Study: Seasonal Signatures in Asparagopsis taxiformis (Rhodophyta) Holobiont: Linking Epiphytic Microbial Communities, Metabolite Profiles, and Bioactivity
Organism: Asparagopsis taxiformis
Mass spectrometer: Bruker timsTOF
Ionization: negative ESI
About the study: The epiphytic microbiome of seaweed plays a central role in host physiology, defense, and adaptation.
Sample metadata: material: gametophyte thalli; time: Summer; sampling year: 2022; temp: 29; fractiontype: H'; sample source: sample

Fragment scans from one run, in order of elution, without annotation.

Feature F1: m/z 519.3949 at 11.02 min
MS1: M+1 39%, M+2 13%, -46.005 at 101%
above 30% of base peak:
473.3844 474.3871
below 10%:
475.3953

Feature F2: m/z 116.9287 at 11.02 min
above 30% of base peak:
100.9262 116.9290

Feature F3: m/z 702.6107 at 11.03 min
above 30% of base peak:
641.5739 642.5760
10-30%:
643.5764
below 10%:
644.5773

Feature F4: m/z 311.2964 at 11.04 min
above 30% of base peak:
311.2962
below 10%:
266.8162

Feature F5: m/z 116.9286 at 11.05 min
above 30% of base peak:
100.9261 116.9287

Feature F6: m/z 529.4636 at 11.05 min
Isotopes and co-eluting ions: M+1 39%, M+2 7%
above 30% of base peak:
529.4626
below 10%:
199.1698

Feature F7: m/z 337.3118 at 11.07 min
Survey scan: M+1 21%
above 30% of base peak:
337.3096
10-30%:
336.3275

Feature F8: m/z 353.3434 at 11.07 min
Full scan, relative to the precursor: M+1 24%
above 30% of base peak:
353.3429

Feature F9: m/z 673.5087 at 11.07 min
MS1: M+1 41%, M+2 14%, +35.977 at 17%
above 30% of base peak:
283.2623 673.5083
10-30%:
116.9289 126.9042 269.2501 282.2784

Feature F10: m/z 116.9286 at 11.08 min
above 30% of base peak:
100.9262 116.9287

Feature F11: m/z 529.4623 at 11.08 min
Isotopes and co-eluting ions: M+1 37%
above 30% of base peak:
529.4649
10-30%:
528.4507

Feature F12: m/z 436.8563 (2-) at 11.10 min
above 30% of base peak:
126.9045 439.1613 503.3760
